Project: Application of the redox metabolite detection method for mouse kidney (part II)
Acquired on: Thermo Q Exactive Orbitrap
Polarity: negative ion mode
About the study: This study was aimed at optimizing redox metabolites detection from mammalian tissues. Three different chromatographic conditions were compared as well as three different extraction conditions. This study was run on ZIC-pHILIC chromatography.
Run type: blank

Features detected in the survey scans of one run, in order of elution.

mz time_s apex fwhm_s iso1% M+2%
356.861 598 2.4e4 10 - -
94.978 600 5.8e4 10 - -
234.932 600 5.5e4 7 - -
134.961 600 5.2e4 104 - -
169.087 600 5.2e4 10 - -
240.888 600 5.0e4 4 - -
111.009 600 3.3e4 13 - -
221.182 600 3.3e4 9 - -
236.105 600 3.0e4 5 - -
368.871 600 3.0e4 27 - -
354.879 600 2.8e4 10 - -
272.883 600 2.5e4 5 - -
228.915 600 2.4e4 8 - -
193.124 600 2.4e4 8 - -
322.886 600 2.4e4 4 - -
152.035 600 2.4e4 7 - -
314.930 602 2.7e4 8 - -
125.900 604 3.5e4 13 - -
256.902 604 3.5e4 7 - -
414.846 604 2.8e4 11 - -
236.870 604 2.6e4 17 - -
388.835 604 2.6e4 8 - -
352.895 606 5.4e4 30 - -
234.872 606 4.8e4 7 - -
99.045 606 4.1e4 21 - -
141.092 606 3.4e4 11 - -
132.868 606 3.3e4 15 - -
141.056 606 3.2e4 22 - -
242.873 606 3.2e4 10 - -
222.927 606 3.0e4 12 - -
98.025 608 5.3e4 26 - -
237.871 608 4.9e4 8 - -
391.908 608 4.0e4 5 - -
173.082 608 2.9e4 15 - -
187.098 608 2.9e4 22 - -
334.880 608 2.9e4 4 - -
111.020 608 2.7e4 20 - -
103.004 608 2.5e4 17 - -
311.902 610 4.3e4 37 - -
376.862 610 4.2e4 6 - -
277.931 610 4.1e4 7 - -
99.009 610 4.0e4 30 - -
239.871 610 3.6e4 7 - -
362.866 610 3.3e4 11 - -
93.018 610 2.6e4 9 - -
254.906 610 2.5e4 11 - -
516.788 610 2.5e4 15 - -
253.145 610 2.4e4 7 - -
370.869 613 4.4e4 7 - -
352.865 613 3.9e4 7 - -
122.025 613 3.6e4 23 - -
293.891 613 3.3e4 7 - -
428.826 613 2.8e4 37 - -
206.937 613 2.8e4 9 - -
152.035 613 2.5e4 11 - -
262.919 613 2.4e4 9 - -
96.988 613 2.4e4 9 - -
169.087 615 4.9e4 13 - -
247.912 615 4.5e4 5 - -
280.207 615 3.2e4 13 - -
432.849 615 2.6e4 9 - -
411.089 615 2.4e4 7 - -
116.080 617 4.2e4 20 - -
223.134 617 3.9e4 5 - -
172.025 617 3.7e4 22 - -
291.895 617 3.7e4 11 - -
321.895 617 3.6e4 6 - -
99.045 617 3.5e4 20 - -
369.858 617 2.6e4 9 - -
328.890 617 2.4e4 11 - -
332.875 617 2.4e4 7 - -
168.949 619 3.3e4 28 - -
85.012 619 3.2e4 17 - -
236.174 619 2.6e4 7 - -
247.930 619 2.4e4 11 - -
224.166 619 2.4e4 7 - -
450.816 620 2.6e4 13 - -
161.046 621 4.4e4 15 - -
467.141 621 3.2e4 9 - -
428.839 621 3.1e4 15 - -
294.888 621 2.9e4 11 - -
526.818 621 2.8e4 7 - -
125.900 621 2.7e4 9 - -
196.936 621 2.6e4 13 - -
242.873 621 2.6e4 15 - -
322.886 621 2.5e4 4 - -
280.917 621 2.5e4 7 - -
190.919 621 2.5e4 9 - -
259.921 624 5.3e4 9 - -
175.025 624 5.2e4 13 - -
92.022 624 5.2e4 53 - -
326.188 624 4.4e4 8 - -
127.040 624 3.8e4 55 - -
159.066 624 3.6e4 17 - -
128.997 624 3.6e4 33 - -
93.019 624 3.5e4 13 - -
358.862 624 2.6e4 11 - -
392.864 624 2.5e4 7 - -
227.916 624 2.4e4 13 - -
77.970 626 5.0e4 17 - -
